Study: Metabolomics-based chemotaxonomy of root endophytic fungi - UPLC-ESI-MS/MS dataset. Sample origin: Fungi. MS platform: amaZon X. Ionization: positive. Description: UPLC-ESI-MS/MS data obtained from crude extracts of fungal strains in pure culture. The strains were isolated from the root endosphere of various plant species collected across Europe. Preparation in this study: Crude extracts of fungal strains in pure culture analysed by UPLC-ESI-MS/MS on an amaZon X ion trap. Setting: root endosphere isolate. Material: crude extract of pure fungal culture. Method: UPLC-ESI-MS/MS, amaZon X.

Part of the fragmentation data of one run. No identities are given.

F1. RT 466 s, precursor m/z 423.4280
{"peak_list": [[277.1213, 136], [283.1433, 136], [299.1488, 160], [325.1743, 130], [327.1841, 329], [335.2079, 232], [341.1987, 351], [353.1857, 1000], [354.1791, 202], [365.2072, 148], [387.2419, 184], [396.2850, 125], [405.2528, 803], [406.2526, 163]]}

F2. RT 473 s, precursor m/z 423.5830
{"peak_list": [[227.1079, 134], [282.0543, 119], [283.1837, 112], [291.1890, 128], [319.2077, 128], [335.1736, 667], [336.2178, 129], [353.1942, 457], [377.1651, 144], [396.2475, 426], [404.1956, 178], [405.2463, 1000], [406.2578, 440], [407.1911, 315]]}

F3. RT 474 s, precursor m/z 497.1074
{"peak_list": [[283.0342, 114], [302.0080, 106], [395.1791, 119], [397.1792, 443], [398.1498, 171], [421.1784, 128], [453.3304, 109], [460.2015, 191], [461.2559, 216], [462.3361, 119], [477.2521, 430], [478.1866, 356], [479.2248, 1000], [480.2331, 589]]}

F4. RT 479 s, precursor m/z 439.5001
{"peak_list": [[312.2181, 191], [321.1632, 124], [323.1932, 152], [333.2045, 126], [335.1570, 199], [339.1839, 135], [341.2311, 214], [403.2269, 341], [405.2820, 127], [419.2539, 219], [420.2332, 177], [421.2174, 1000], [422.2340, 323], [423.2515, 346]]}

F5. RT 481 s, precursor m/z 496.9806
{"peak_list": [[355.0997, 232], [383.1811, 83], [397.1814, 1000], [398.1312, 135], [425.1412, 122], [439.1356, 73], [450.2206, 74], [451.1435, 76], [461.2100, 74], [477.2341, 545], [478.2477, 225], [479.2181, 650], [480.2161, 313], [481.2099, 99]]}

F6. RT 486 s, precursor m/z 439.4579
{"peak_list": [[165.1276, 113], [224.1010, 85], [299.2029, 94], [312.2397, 80], [323.1810, 119], [339.1686, 88], [393.3070, 101], [403.2152, 193], [404.2399, 92], [411.3212, 84], [420.2328, 180], [421.2694, 1000], [422.2899, 276], [423.2302, 170]]}

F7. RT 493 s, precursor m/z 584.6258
{"peak_list": [[171.0910, 43], [199.1100, 407], [200.0961, 59], [315.7798, 35], [316.1708, 1000], [317.1819, 144], [340.1525, 53], [354.2004, 120], [436.2468, 45], [467.3217, 138], [496.2536, 47], [538.7578, 39]]}

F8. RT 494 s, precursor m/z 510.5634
{"peak_list": [[156.0959, 215], [199.1470, 77], [224.1679, 251], [254.9975, 126], [256.1484, 120], [257.1238, 63], [269.1895, 171], [270.2529, 53], [287.1588, 140], [368.2838, 306], [369.2654, 68], [383.2111, 1000], [384.2245, 175], [411.2266, 198]]}

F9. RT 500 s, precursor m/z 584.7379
{"peak_list": [[199.1093, 374], [298.1820, 118], [316.2008, 1000], [317.2197, 178], [354.2548, 143], [371.1363, 73], [405.2396, 209], [406.2544, 75], [467.2175, 156], [496.3026, 381], [497.2411, 64], [538.7756, 90], [551.3371, 309], [566.0700, 64]]}

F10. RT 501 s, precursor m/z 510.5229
{"peak_list": [[156.1300, 254], [224.1532, 150], [256.1144, 132], [287.2363, 124], [368.2565, 320], [383.1934, 1000], [384.1796, 125], [465.2487, 121], [475.2782, 209], [491.1462, 221], [492.1489, 306], [493.2529, 370], [494.2231, 427], [495.2499, 153]]}

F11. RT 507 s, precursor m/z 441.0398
{"peak_list": [[147.1440, 146], [149.0792, 172], [165.1393, 670], [207.1092, 1000], [217.1521, 122], [225.1344, 121], [281.1575, 106], [312.1716, 171], [403.2129, 145], [405.2735, 270], [421.2231, 729], [422.3089, 205], [423.2336, 465], [424.2388, 130]]}

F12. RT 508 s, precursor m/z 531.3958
{"peak_list": [[156.0833, 72], [269.1129, 101], [293.1800, 40], [368.2122, 318], [369.2028, 48], [458.2868, 1000], [458.7949, 412], [459.2759, 133]]}

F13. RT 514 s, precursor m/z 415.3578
{"peak_list": [[117.1351, 50], [119.1139, 1000], [120.1341, 83], [127.0705, 70], [133.0786, 187], [134.1344, 30], [247.0293, 51], [259.0702, 40], [277.0986, 106], [279.1513, 78], [295.0734, 254], [296.0641, 36], [397.1196, 104]]}

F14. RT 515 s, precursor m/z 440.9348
{"peak_list": [[147.1404, 184], [165.1566, 888], [197.1630, 231], [207.1319, 967], [315.1184, 164], [323.2029, 174], [335.2491, 176], [395.2455, 164], [403.2264, 337], [405.2728, 534], [421.2621, 1000], [422.2418, 367], [423.2827, 751], [424.2852, 278]]}

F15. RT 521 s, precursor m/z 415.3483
{"peak_list": [[119.1158, 1000], [120.1007, 90], [127.0472, 48], [133.0904, 121], [247.0443, 69], [259.0589, 45], [277.1074, 106], [279.1577, 64], [295.0769, 330], [296.0623, 34], [395.2784, 51], [397.1614, 163]]}

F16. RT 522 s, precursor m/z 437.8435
{"peak_list": [[147.1801, 135], [149.1001, 196], [165.1232, 406], [189.0761, 142], [207.0866, 483], [297.1250, 94], [303.1024, 224], [321.1476, 114], [325.1966, 90], [351.2441, 134], [393.0971, 95], [403.2670, 150], [419.2508, 192], [421.2542, 1000]]}

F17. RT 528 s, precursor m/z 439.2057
{"peak_list": [[173.1060, 892], [174.1686, 186], [198.1257, 182], [212.1503, 188], [213.1515, 189], [283.1678, 203], [303.1232, 181], [341.1974, 703], [342.1923, 200], [403.2943, 343], [419.2686, 358], [420.3483, 211], [421.2352, 1000], [422.2449, 353]]}

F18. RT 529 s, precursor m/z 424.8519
{"peak_list": [[215.1346, 196], [267.1862, 708], [309.1792, 113], [377.2926, 133], [379.2924, 147], [380.3093, 109], [387.2792, 121], [389.2740, 109], [396.2719, 289], [397.2575, 138], [405.2561, 1000], [406.2516, 521], [407.2618, 482], [408.2398, 150]]}

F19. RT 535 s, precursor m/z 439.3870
{"peak_list": [[161.1307, 546], [207.1523, 295], [231.1625, 519], [279.2192, 116], [303.1242, 439], [313.1223, 168], [323.1351, 99], [393.2618, 118], [403.2147, 206], [419.2375, 282], [420.2858, 147], [421.2352, 1000], [422.2009, 366], [423.2082, 119]]}

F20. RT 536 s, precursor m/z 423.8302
{"peak_list": [[267.1627, 137], [283.1343, 179], [307.1177, 183], [309.1695, 138], [311.1913, 119], [323.1903, 242], [335.2368, 186], [353.1306, 145], [387.2805, 129], [389.2254, 135], [404.1949, 176], [405.2685, 1000], [406.2611, 688], [407.2982, 699]]}

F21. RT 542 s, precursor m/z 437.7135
{"peak_list": [[231.0885, 190], [279.1212, 202], [281.0775, 148], [283.0782, 149], [303.0786, 477], [321.2298, 197], [325.1156, 143], [339.1857, 152], [351.2036, 285], [393.1889, 172], [403.2326, 354], [419.2380, 745], [420.1989, 316], [421.2349, 1000]]}

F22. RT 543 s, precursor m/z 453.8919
{"peak_list": [[179.1711, 128], [257.0914, 164], [269.1660, 156], [279.1021, 127], [355.2108, 215], [407.1873, 223], [408.2123, 147], [417.2650, 245], [419.2532, 308], [422.2413, 158], [434.1727, 132], [435.2564, 959], [436.2458, 347], [437.2398, 1000]]}

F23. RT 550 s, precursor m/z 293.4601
{"peak_list": [[107.1229, 193], [117.1142, 148], [145.0298, 125], [149.1210, 120], [171.1498, 116], [173.1122, 215], [223.0902, 112], [237.0918, 423], [247.1496, 170], [258.1467, 155], [265.0941, 162], [274.1055, 137], [275.2296, 1000], [276.1134, 139]]}

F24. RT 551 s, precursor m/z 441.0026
{"peak_list": [[207.0739, 60], [281.1558, 67], [309.1698, 61], [325.2822, 51], [335.2089, 78], [381.2358, 55], [387.2447, 56], [403.2428, 195], [405.2339, 298], [406.2723, 85], [421.2363, 612], [422.2994, 186], [423.2450, 1000], [424.2510, 221]]}

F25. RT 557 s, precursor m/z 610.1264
{"peak_list": [[298.2356, 151], [397.2288, 109], [524.4029, 341], [525.3175, 152], [538.8081, 105], [539.3381, 109], [558.3063, 209], [558.8425, 183], [559.3183, 153], [582.2915, 185], [592.2513, 160], [600.8385, 1000], [601.3181, 682], [601.7847, 199]]}

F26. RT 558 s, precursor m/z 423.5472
{"peak_list": [[317.1801, 174], [319.1376, 150], [335.1626, 364], [337.1827, 196], [353.1716, 145], [377.2327, 241], [378.3116, 111], [387.2431, 244], [388.2622, 89], [389.2934, 131], [395.2435, 120], [405.2491, 1000], [406.2408, 274], [407.2438, 709]]}

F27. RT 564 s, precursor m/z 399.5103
{"peak_list": [[137.1461, 166], [151.1736, 144], [167.0909, 404], [179.1492, 237], [185.1108, 1000], [186.1123, 148], [195.1109, 168], [197.1110, 105], [203.0930, 317], [213.1177, 597], [231.1006, 153], [380.8568, 126], [381.1792, 802], [382.2327, 128]]}

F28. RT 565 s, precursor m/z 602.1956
{"peak_list": [[199.1664, 114], [298.2019, 227], [397.2182, 127], [467.3110, 155], [467.7828, 88], [524.3579, 363], [530.8242, 188], [550.3251, 496], [550.8364, 366], [551.3566, 87], [566.3801, 171], [592.8513, 1000], [593.3206, 660], [593.7870, 169]]}

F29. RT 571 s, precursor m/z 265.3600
{"peak_list": [[101.0401, 188], [107.0911, 309], [117.0998, 227], [121.1022, 494], [135.1541, 574], [145.0478, 198], [149.0484, 361], [159.0129, 421], [163.0734, 1000], [167.1119, 435], [177.0770, 785], [191.0483, 250], [194.1066, 494], [195.1360, 744]]}

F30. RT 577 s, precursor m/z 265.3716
{"peak_list": [[107.1437, 288], [121.0799, 534], [123.0655, 804], [135.0338, 578], [149.1030, 275], [159.0404, 268], [163.0679, 712], [167.0414, 1000], [171.1354, 258], [177.1396, 604], [191.1280, 482], [194.1294, 396], [195.1254, 477], [247.1494, 258]]}

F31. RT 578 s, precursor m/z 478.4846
{"peak_list": [[337.2510, 1000], [338.2589, 295], [339.2335, 53], [442.2547, 36], [459.2728, 168], [460.2656, 286], [461.2674, 98]]}

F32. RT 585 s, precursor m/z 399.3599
{"peak_list": [[137.1436, 170], [161.1977, 150], [167.0836, 407], [179.1320, 129], [185.0725, 1000], [195.1452, 101], [197.1528, 121], [203.0682, 320], [213.1420, 451], [270.0516, 78], [271.2017, 161], [380.2143, 152], [381.0803, 495], [381.2646, 107]]}

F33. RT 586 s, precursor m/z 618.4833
{"peak_list": [[411.2990, 169], [459.2724, 159], [483.2049, 134], [499.2914, 237], [500.3489, 136], [582.3163, 154], [583.3119, 187], [599.3101, 1000], [600.3229, 427], [601.2344, 661], [608.3119, 143], [608.7833, 314], [609.3208, 205], [609.7863, 571]]}

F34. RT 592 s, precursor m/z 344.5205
{"peak_list": [[102.1084, 402], [118.1486, 47], [120.0925, 1000], [121.1295, 75], [300.3276, 839], [301.3608, 98], [325.2284, 40]]}

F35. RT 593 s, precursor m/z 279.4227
{"peak_list": [[123.1330, 326], [135.1386, 282], [137.1709, 358], [149.1157, 308], [151.1536, 323], [163.0948, 344], [173.1188, 421], [177.1109, 410], [187.1180, 540], [195.1041, 304], [209.1366, 353], [223.1465, 378], [243.1516, 1000], [261.1938, 845]]}

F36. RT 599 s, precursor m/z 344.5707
{"peak_list": [[102.1118, 769], [120.1261, 1000], [163.1042, 213], [240.1524, 370], [241.2557, 128], [247.0841, 159], [299.1862, 116], [300.3604, 884], [301.3141, 125], [307.1158, 114], [325.1603, 216], [326.1719, 101], [327.1219, 142], [333.0544, 101]]}

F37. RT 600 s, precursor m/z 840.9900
{"peak_list": [[277.2186, 157], [303.1651, 30], [305.1117, 36], [309.0940, 35], [321.1403, 96], [343.1442, 42], [353.1724, 38], [397.2675, 37], [485.2359, 34], [711.2992, 96], [735.3134, 56], [779.3996, 39], [823.4351, 1000], [824.4247, 344]]}

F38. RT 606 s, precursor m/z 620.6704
{"peak_list": [[277.2268, 60], [320.9287, 30], [321.1792, 108], [490.9443, 31], [491.2705, 104], [492.1704, 35], [559.3479, 46], [602.3447, 47], [603.3115, 1000], [604.2568, 171], [604.4615, 35]]}

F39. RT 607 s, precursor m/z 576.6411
{"peak_list": [[255.1109, 33], [277.2214, 177], [278.1778, 36], [343.2128, 34], [447.2144, 146], [559.2722, 1000], [560.3174, 202], [561.3204, 46]]}

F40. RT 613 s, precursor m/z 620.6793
{"peak_list": [[277.1916, 76], [321.2054, 60], [485.2632, 58], [491.2127, 140], [499.3252, 59], [515.3256, 73], [521.3180, 57], [543.7042, 60], [583.3644, 71], [601.3337, 141], [602.4271, 71], [603.2997, 1000], [604.3187, 224], [612.7546, 102]]}

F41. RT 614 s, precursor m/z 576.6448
{"peak_list": [[177.0764, 33], [235.2194, 34], [277.1957, 149], [321.2169, 66], [348.1006, 50], [359.1140, 38], [402.8804, 31], [405.2585, 89], [447.2487, 135], [455.3090, 46], [558.0931, 32], [559.2855, 1000], [560.2829, 250], [561.2750, 38]]}

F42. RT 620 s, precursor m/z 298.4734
{"peak_list": [[172.1157, 283], [179.1157, 150], [186.9285, 217], [211.0316, 173], [251.0531, 226], [264.1178, 235], [268.2411, 150], [275.8667, 218], [278.2026, 1000], [279.2170, 264], [280.2826, 377], [281.0530, 317], [281.3194, 396], [288.7724, 219]]}

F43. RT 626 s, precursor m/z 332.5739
{"peak_list": [[107.0718, 36], [161.1708, 90], [177.1382, 208], [215.2064, 48], [240.2793, 871], [241.1889, 152], [243.1263, 319], [244.1046, 82], [257.1064, 37], [261.1323, 48], [267.1910, 53], [285.2026, 49], [313.1810, 1000], [314.1789, 236]]}

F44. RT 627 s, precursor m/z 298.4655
{"peak_list": [[109.1194, 33], [123.0523, 36], [151.0605, 48], [181.1276, 65], [243.1508, 63], [261.1582, 178], [268.3322, 50], [268.9582, 35], [271.1160, 36], [277.2400, 180], [278.1534, 297], [279.2302, 1000], [280.1933, 194], [281.0851, 36]]}

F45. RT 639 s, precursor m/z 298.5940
{"peak_list": [[121.0209, 292], [160.1470, 239], [231.0526, 355], [236.2416, 130], [239.1154, 304], [254.8028, 264], [255.1222, 178], [257.1154, 130], [269.3029, 299], [270.1782, 252], [279.0906, 715], [279.3094, 1000], [280.0215, 205], [280.3071, 285]]}

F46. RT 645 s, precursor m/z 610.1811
{"peak_list": [[257.2101, 103], [397.2013, 132], [425.3198, 123], [467.8015, 221], [489.7975, 134], [498.3579, 135], [510.3450, 115], [526.2922, 220], [553.3489, 333], [553.8126, 1000], [554.3104, 465], [558.3314, 129], [600.8157, 423], [601.3282, 281]]}

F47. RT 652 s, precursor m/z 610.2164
{"peak_list": [[285.1868, 126], [300.2008, 100], [467.8233, 133], [489.8834, 99], [510.3623, 140], [524.3750, 94], [526.2698, 149], [553.3318, 425], [553.8002, 1000], [554.2911, 278], [554.7657, 102], [581.3176, 132], [600.8158, 334], [601.2992, 172]]}

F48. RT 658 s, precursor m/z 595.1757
{"peak_list": [[194.1088, 123], [298.2302, 138], [397.1722, 126], [467.7918, 274], [468.2729, 138], [474.8048, 205], [496.2979, 339], [497.3294, 130], [510.2780, 138], [538.2865, 769], [538.8143, 1000], [539.2951, 295], [585.8045, 204], [586.3563, 154]]}

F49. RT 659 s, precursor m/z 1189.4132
{"peak_list": [[397.3165, 35], [637.3731, 34], [661.4230, 101], [930.5879, 93], [931.6360, 40], [1057.7209, 252], [1058.7113, 171], [1085.6968, 134], [1086.7466, 66], [1157.7969, 35], [1170.8103, 1000], [1171.7314, 624]]}

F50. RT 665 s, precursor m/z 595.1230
{"peak_list": [[255.0664, 162], [298.1471, 128], [397.2802, 240], [411.2517, 161], [467.8001, 622], [468.3222, 274], [474.8160, 126], [496.3072, 354], [510.3254, 210], [531.3079, 129], [538.3346, 456], [538.7947, 1000], [539.3031, 240], [585.8885, 217]]}

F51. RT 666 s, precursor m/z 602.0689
{"peak_list": [[269.1578, 77], [341.2490, 177], [397.2562, 79], [406.2610, 274], [488.2035, 231], [510.3286, 172], [545.3330, 182], [545.8079, 183], [546.3063, 123], [573.3239, 1000], [574.3189, 320], [583.3121, 427], [584.3075, 151], [592.8193, 108]]}

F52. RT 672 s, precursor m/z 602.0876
{"peak_list": [[241.1800, 233], [269.1189, 260], [270.1878, 187], [467.8078, 302], [468.2886, 268], [510.2883, 587], [511.2950, 207], [545.3062, 493], [545.7990, 1000], [546.2996, 397], [550.3484, 207], [573.3552, 234], [581.3444, 200], [583.3444, 401]]}

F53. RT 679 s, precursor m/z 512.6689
{"peak_list": [[177.0417, 45], [257.1617, 35], [301.1593, 51], [327.1597, 108], [494.3676, 39], [494.8434, 37], [495.3282, 1000], [496.3195, 304]]}

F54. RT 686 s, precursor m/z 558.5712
{"peak_list": [[177.0722, 42], [221.1149, 61], [271.2372, 53], [315.1974, 53], [316.1066, 41], [342.6815, 36], [450.2199, 114], [450.7752, 41], [458.7334, 301], [459.2672, 131], [549.8024, 1000], [550.2554, 325], [550.7377, 40], [551.0489, 49]]}

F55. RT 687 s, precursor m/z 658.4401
{"peak_list": [[221.1184, 94], [265.1068, 88], [277.1778, 129], [293.1542, 73], [295.2156, 143], [315.1503, 93], [371.1861, 66], [459.2456, 682], [460.2051, 110], [553.3979, 72], [601.6996, 55], [626.7693, 75], [641.3664, 1000], [642.3337, 270]]}

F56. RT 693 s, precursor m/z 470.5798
{"peak_list": [[362.1837, 96], [370.7256, 89], [371.2068, 34], [461.8315, 1000], [462.2362, 346], [462.7104, 129]]}

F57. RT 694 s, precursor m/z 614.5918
{"peak_list": [[177.0416, 48], [221.0655, 87], [315.1520, 99], [406.2257, 66], [415.2187, 488], [416.2394, 116], [509.3832, 52], [553.4023, 66], [556.2948, 47], [556.7842, 114], [587.3685, 277], [588.4295, 100], [597.3203, 1000], [598.3842, 197]]}

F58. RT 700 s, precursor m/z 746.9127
{"peak_list": [[221.0836, 82], [271.0665, 92], [309.1090, 84], [311.1871, 43], [315.2597, 65], [316.1392, 44], [353.1368, 64], [547.2581, 138], [548.2364, 64], [685.4881, 64], [729.4371, 1000], [730.3672, 210], [730.5555, 62], [731.3387, 41]]}

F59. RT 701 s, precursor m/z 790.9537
{"peak_list": [[271.2073, 104], [315.2267, 60], [352.9008, 41], [353.1459, 63], [397.1097, 57], [399.1927, 49], [503.2365, 55], [591.2432, 158], [685.2861, 50], [772.6443, 51], [772.9363, 51], [773.4422, 1000], [773.8603, 117], [774.4798, 438]]}

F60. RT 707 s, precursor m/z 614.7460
{"peak_list": [[177.0143, 31], [221.0914, 39], [264.9557, 31], [271.1066, 80], [309.1124, 43], [315.2132, 90], [316.2852, 38], [415.2180, 132], [509.3670, 57], [553.4214, 34], [596.9208, 120], [597.3540, 1000], [598.3373, 204], [599.3793, 34]]}
